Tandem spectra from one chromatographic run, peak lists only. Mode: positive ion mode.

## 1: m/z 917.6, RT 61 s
Major [over 25%]: 551.3, 552.3, 917.6. Moderate [5 to 25%]: 226.9, 553.3, 639.3, 640.3, 830.6. Minor [up to 5%]: 466.5, 467.5, 554.3, 579.3, 607.3, 621.3, 622.3, 638.3, 790.0, 831.6.

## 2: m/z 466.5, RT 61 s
Major [over 25%]: 466.5. Moderate [5 to 25%]: 227.0. Minor [up to 5%]: 159.0, 221.9, 239.2, 242.3, 243.3, 279.2, 288.9, 291.1, 317.0, 346.4, 359.4, 362.9, 424.4, 429.8, 465.0, 466.3.

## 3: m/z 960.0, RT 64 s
Major [over 25%]: 960.0. Moderate [5 to 25%]: 144.1, 864.8. Minor [up to 5%]: 226.9, 339.5, 401.3, 604.2, 772.6, 830.6, 872.2, 898.9, 918.0, 946.6, 955.0, 958.0.

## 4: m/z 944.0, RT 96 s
Major [over 25%]: 944.0. Moderate [5 to 25%]: 351.2, 374.3, 381.0, 498.4, 719.9, 763.7, 812.6, 823.6, 835.4, 863.8, 926.7, 941.0, 943.6, 944.2. Minor [up to 5%]: 934.0.

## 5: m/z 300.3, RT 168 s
Major [over 25%]: 300.3. Moderate [5 to 25%]: 108.0, 140.1, 163.0, 180.0, 189.1, 202.5, 202.9, 209.0, 220.9, 223.1, 236.0, 239.1, 241.0, 257.1, 257.2, 261.1, 275.3.

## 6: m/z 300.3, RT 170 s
Major [over 25%]: 300.3. Moderate [5 to 25%]: 140.1, 163.0, 178.0, 185.1, 209.2, 235.2, 241.0, 243.0, 264.7, 298.7. Minor [up to 5%]: 83.1, 140.0, 141.1, 171.1, 250.6, 263.7, 275.2.

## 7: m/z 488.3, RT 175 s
Major [over 25%]: 488.3. Moderate [5 to 25%]: 90.5, 144.1, 278.2, 288.9, 301.7, 307.1, 309.9, 338.0, 356.9, 364.0, 383.2, 392.9, 408.3, 413.3, 418.9, 426.3, 484.3.

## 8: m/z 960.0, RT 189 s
Major [over 25%]: 960.0. Moderate [5 to 25%]: 220.9, 255.2, 273.4, 593.0, 710.6, 868.3, 875.2, 905.8. Minor [up to 5%]: 190.1, 235.1, 323.0, 487.9, 805.2, 873.7, 882.9, 914.7, 960.1.

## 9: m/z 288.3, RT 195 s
Major [over 25%]: 288.3. Moderate [5 to 25%]: 111.5, 147.3, 147.9, 163.0, 177.3, 188.1, 220.9, 247.4, 254.6, 258.1, 267.0, 267.5, 274.1, 276.2, 284.9, 285.8, 286.3.

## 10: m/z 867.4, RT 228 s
Major [over 25%]: 453.2. Moderate [5 to 25%]: 437.2, 454.2, 455.2. Minor [up to 5%]: 61.0, 176.7, 402.8, 427.0, 433.1, 438.2, 444.5, 456.2, 517.8, 643.8, 770.2, 781.3, 786.2, 789.9.

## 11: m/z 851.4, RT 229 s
Major [over 25%]: 437.2, 808.0. Moderate [5 to 25%]: 267.6, 438.2, 565.0, 576.7, 765.7, 788.9, 851.1. Minor [up to 5%]: 263.5, 305.1, 360.0, 454.6, 760.0, 769.2, 787.9, 805.7, 809.0.

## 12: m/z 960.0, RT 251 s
Major [over 25%]: 960.0. Moderate [5 to 25%]: 958.0. Minor [up to 5%]: 129.0, 345.8, 377.2, 407.9, 441.3, 488.1, 493.3, 516.8, 700.9, 820.2, 873.2, 882.4, 907.4, 911.1, 929.3, 960.2.

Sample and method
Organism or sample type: Cyanobacteria
Instrument: maXis
Preparation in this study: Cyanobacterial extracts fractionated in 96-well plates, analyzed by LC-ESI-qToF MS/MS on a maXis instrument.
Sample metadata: method: LC-ESI-qToF MS/MS, maXis
Title: Cyanobacteria
Repository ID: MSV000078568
